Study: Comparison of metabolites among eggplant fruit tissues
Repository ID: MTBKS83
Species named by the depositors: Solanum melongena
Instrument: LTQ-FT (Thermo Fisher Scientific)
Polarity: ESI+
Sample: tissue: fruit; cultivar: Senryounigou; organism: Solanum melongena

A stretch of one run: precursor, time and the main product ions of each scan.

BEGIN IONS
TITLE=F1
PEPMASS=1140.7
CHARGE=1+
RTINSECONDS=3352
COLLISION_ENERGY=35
1010.5 4
1011.6 4
1053.6 5
1081.0 4
1081.6 100
1082.7 56
1083.7 23
1084.8 6
1121.6 37
1122.7 24
1123.7 9
END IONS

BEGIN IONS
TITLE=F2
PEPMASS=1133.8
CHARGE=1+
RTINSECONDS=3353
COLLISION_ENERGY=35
1101.5 100
1102.5 50
END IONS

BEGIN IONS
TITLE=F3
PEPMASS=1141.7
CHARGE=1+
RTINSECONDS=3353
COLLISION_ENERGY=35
1010.6 4
1081.7 100
1082.6 63
1083.6 27
1084.6 5
1121.6 40
1122.7 25
1123.6 8
1124.8 4
END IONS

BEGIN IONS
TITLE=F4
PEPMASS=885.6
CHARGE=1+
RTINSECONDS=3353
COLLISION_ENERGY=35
547.3 71
548.4 17
575.4 3
579.3 5
607.2 100
608.3 24
857.6 20
858.6 7
END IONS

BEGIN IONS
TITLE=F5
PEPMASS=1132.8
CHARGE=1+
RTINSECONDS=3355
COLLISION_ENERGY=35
665.4 3
1101.5 100
END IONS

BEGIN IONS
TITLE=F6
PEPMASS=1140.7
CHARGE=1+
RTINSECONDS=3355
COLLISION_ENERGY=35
1010.5 4
1011.6 3
1053.6 4
1054.7 3
1081.7 100
1082.7 59
1083.6 23
1084.7 6
1121.7 35
1122.7 24
1123.6 10
END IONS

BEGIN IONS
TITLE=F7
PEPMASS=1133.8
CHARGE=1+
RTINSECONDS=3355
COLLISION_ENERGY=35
1101.5 100
1102.5 47
END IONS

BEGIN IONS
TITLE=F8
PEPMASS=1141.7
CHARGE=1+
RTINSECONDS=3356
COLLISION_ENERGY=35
1010.8 4
1081.6 100
1082.7 58
1083.7 22
1084.6 6
1121.7 40
1122.6 24
1123.6 12
END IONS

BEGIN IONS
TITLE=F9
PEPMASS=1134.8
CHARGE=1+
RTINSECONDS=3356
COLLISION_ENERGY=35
1101.5 100
1102.5 83
1103.5 22
END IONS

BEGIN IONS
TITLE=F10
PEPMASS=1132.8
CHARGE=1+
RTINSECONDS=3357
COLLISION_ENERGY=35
1043.6 3
1101.4 100
1102.6 4
END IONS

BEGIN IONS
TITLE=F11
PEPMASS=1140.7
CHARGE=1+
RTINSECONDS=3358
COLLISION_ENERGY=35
1010.6 5
1011.6 3
1053.7 4
1054.7 3
1081.6 100
1082.7 60
1083.7 23
1084.6 6
1111.6 4
1121.7 40
1122.7 25
1123.7 9
END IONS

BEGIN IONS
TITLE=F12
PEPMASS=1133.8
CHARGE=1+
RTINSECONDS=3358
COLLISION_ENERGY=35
1043.5 3
1101.5 100
1102.5 52
END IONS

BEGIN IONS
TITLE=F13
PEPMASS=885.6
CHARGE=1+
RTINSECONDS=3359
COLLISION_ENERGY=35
547.4 64
548.4 25
575.5 6
579.3 6
580.5 3
606.7 10
607.3 100
608.3 34
825.7 4
857.7 20
858.7 9
END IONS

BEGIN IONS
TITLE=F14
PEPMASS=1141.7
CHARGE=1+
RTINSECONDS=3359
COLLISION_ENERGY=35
1010.6 6
1053.8 5
1081.6 100
1082.7 67
1083.7 27
1084.8 8
1111.9 4
1121.7 40
1122.7 26
1123.7 11
END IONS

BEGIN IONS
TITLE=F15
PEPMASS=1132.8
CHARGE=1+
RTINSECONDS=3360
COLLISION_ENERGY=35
1043.5 5
1101.4 100
1102.4 4
END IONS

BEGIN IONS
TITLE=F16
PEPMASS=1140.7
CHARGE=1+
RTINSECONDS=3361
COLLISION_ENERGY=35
1054.6 4
1081.6 100
1082.7 59
1083.6 20
1084.7 7
1121.6 40
1122.6 24
1123.7 9
END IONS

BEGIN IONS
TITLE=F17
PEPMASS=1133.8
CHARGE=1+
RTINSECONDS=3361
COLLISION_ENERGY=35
1101.4 100
1102.4 55
END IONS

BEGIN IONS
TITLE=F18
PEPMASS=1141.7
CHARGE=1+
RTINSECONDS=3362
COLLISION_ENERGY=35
1010.4 5
1011.5 3
1053.7 3
1081.6 100
1082.7 63
1083.6 27
1084.7 7
1111.6 4
1121.7 35
1122.7 21
1123.7 12
1124.6 4
END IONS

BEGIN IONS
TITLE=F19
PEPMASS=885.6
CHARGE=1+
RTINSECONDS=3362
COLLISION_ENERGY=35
547.3 66
548.4 20
575.5 4
579.4 5
607.3 100
608.4 33
825.4 3
857.6 17
858.7 11
END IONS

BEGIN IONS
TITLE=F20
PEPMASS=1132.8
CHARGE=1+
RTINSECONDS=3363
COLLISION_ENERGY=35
892.3 4
1043.5 4
1101.4 100
1102.6 5
END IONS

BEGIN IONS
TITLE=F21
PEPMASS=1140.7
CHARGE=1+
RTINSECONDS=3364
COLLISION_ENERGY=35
1010.5 7
1053.7 3
1081.6 100
1082.7 53
1083.6 24
1084.7 6
1121.7 36
1122.7 22
1123.6 8
END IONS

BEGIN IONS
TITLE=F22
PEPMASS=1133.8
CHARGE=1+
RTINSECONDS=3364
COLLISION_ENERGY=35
1043.4 3
1101.5 100
1102.5 53
END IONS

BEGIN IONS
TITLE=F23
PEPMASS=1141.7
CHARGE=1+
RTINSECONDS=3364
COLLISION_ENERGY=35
1010.6 5
1053.7 3
1081.7 100
1082.6 60
1083.6 26
1084.7 7
1121.7 44
1122.7 22
1123.6 13
1124.7 3
END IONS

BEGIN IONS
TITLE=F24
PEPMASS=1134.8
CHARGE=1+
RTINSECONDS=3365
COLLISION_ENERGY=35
1101.4 100
1102.5 89
1103.6 18
END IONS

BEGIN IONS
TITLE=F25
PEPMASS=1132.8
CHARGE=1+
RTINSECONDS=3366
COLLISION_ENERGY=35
1043.4 4
1101.5 100
1102.5 4
END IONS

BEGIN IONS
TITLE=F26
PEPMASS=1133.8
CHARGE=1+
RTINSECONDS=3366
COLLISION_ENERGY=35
1044.5 3
1101.4 100
1102.5 46
END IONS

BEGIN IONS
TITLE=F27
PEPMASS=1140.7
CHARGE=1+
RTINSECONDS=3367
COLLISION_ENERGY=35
1010.6 5
1081.7 100
1082.6 52
1083.7 23
1084.8 5
1121.7 36
1122.7 24
1123.7 8
END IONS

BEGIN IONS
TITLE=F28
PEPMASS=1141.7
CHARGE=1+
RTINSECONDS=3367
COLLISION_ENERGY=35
1010.6 4
1011.7 3
1081.6 100
1082.7 63
1083.7 24
1084.8 5
1111.7 3
1121.7 38
1122.7 26
1123.8 11
1124.7 4
END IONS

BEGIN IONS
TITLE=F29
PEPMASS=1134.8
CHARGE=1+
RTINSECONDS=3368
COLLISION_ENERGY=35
1101.4 100
1102.5 90
1103.5 29
END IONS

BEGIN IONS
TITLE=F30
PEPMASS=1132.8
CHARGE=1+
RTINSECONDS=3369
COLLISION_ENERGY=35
1043.4 5
1101.5 100
1102.5 3
END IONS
